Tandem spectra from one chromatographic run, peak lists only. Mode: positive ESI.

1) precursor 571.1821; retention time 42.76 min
strong (>30%): 458.9739
medium (5-30%): 450.5374 341.8013 229.7807 363.7751 133.1746 273.7977 319.9278 549.0627 527.1714

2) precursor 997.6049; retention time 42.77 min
strong (>30%): 979.6982 621.4602 977.6891 978.6844
medium (5-30%): 961.7529 622.4548 603.3594 960.9903 721.4844 980.6456

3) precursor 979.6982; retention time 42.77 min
strong (>30%): 961.7576 959.7400 621.4008 731.9011 703.5479 960.8540 363.1505 729.8273 947.7794
medium (5-30%): 603.3737

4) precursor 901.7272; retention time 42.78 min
strong (>30%): 883.6085 869.6324 884.6841
medium (5-30%): 249.2120 870.6397 881.6262
weak (<5%): 603.5004 733.6601 867.8140 231.0969

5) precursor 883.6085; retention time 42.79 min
strong (>30%): 249.0738 585.3849 529.3730 603.3932
medium (5-30%): 231.0381 586.4894 530.4228 357.4282 449.4750 604.4623

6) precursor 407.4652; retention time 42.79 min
strong (>30%): 360.3694
medium (5-30%): 361.3892
weak (<5%): 362.3918 389.2098

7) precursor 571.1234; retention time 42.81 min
strong (>30%): 458.9814 450.5245
medium (5-30%): 341.8870 549.2405 133.1017 229.7748 357.3439 221.1356 527.1628 385.6846

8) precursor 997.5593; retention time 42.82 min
strong (>30%): 621.3926 979.7212 977.7426 978.8510
medium (5-30%): 961.6877 622.4077 603.4332 721.4028 977.1131 959.7542

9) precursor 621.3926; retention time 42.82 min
strong (>30%): 603.3922 249.0848 589.3340
medium (5-30%): 585.4236 604.3736 231.0710 571.4213
weak (<5%): 586.5269 435.4872 590.3111

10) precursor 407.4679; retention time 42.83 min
strong (>30%): 360.3917
weak (<5%): 405.4266 389.4019

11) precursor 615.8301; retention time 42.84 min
strong (>30%): 607.1977
medium (5-30%): 481.1017 608.1963 406.4631
weak (<5%): 341.2741 422.1030 579.7474 597.5295 563.3159 355.9755

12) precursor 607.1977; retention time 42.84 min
strong (>30%): 480.8094 584.9708 563.1431 356.0247
medium (5-30%): 377.7504 472.3076 221.1310 400.0813 133.0939 273.7251

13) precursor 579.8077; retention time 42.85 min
strong (>30%): 571.2364
medium (5-30%): 459.0368 570.3173 560.7761
weak (<5%): 562.6740 561.7143 460.0195 569.1331 363.9576 341.7708

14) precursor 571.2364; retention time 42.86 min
strong (>30%): 458.9426
medium (5-30%): 450.5001 221.2262 341.8058 363.9169 549.1507 357.2441 207.8007 526.8244 273.7399

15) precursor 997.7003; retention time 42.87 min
strong (>30%): 621.3722 979.7045 977.7679 978.8784
medium (5-30%): 961.7234 622.4578 603.4163 959.7532 980.7446 249.0821

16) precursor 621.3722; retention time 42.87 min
strong (>30%): 603.3762 249.0481
medium (5-30%): 589.4031 585.5663 604.5276
weak (<5%): 590.3954 571.5518 231.0873 586.3595 601.3275

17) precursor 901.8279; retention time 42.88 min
strong (>30%): 883.7064 869.6594 884.7012
medium (5-30%): 249.0666 870.7601 883.0732 881.5791
weak (<5%): 733.6114 603.5779 231.0854

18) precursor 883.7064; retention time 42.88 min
strong (>30%): 249.1349 585.4202 529.2988 337.3477 603.3912
medium (5-30%): 231.0814 586.5836 435.3959 530.4819 653.5580

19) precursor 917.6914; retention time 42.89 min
strong (>30%): 899.6391 900.6672
medium (5-30%): 621.2713 897.5882 669.5512 249.0753 898.7505 885.5745 373.2798 603.3971

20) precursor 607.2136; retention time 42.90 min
strong (>30%): 480.9543 251.7812
medium (5-30%): 355.9405 377.9479 472.5071 563.2134 385.2945 229.7750 421.8011 333.7036

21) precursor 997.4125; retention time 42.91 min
strong (>30%): 621.3556 979.6838 977.7988 978.8121
medium (5-30%): 977.1094 961.7698 622.4779 603.4322 959.5689 994.8077

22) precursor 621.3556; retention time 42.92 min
strong (>30%): 603.3505 249.0967 589.4198
medium (5-30%): 604.3522 585.3973 230.9945
weak (<5%): 571.3978 590.5152 435.4113 601.5352

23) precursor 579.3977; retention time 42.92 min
strong (>30%): 571.0081 571.6163
medium (5-30%): 459.0480 570.0635 560.8709 562.7204 561.6809 341.9663 385.9865
weak (<5%): 527.1342

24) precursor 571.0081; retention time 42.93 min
strong (>30%): 458.8003 459.5068 341.8837 319.8818
medium (5-30%): 363.7696 450.3556 527.1203 251.8385 437.0942 221.2382

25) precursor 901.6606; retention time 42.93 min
strong (>30%): 883.6936 869.7034 884.6845
medium (5-30%): 249.0259 870.7480 883.0024 881.7254
weak (<5%): 733.7759 603.4877 231.0895

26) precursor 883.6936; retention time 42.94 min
strong (>30%): 249.0623 529.4221 585.4025 603.4137
medium (5-30%): 230.9908 530.4063 586.5162 653.7584 338.6775 449.3974

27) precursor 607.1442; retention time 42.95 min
strong (>30%): 481.0827 355.9583
medium (5-30%): 472.5254 377.7471 585.2100 333.7260 251.8077 221.1336 385.3689 591.5689

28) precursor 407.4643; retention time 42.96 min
strong (>30%): 360.3646
medium (5-30%): 361.3357
weak (<5%): 362.3655 388.9551 169.0833

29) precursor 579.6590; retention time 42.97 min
strong (>30%): 570.7896 571.6284
medium (5-30%): 459.0504 560.8833 562.3835 569.1935
weak (<5%): 561.4897 385.6844 341.8688 527.1015

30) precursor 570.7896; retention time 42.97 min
strong (>30%): 459.0227 450.3897 229.7642
medium (5-30%): 341.8456 363.8964 526.8263 319.8347 177.1440 436.8262 273.8261

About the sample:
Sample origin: Halalkaliarchaeum desulfuricum
Instrument: LTQ XL
Sample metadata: setting: hypersaline lake isolate; material: archaeal biomass lipid extract
Data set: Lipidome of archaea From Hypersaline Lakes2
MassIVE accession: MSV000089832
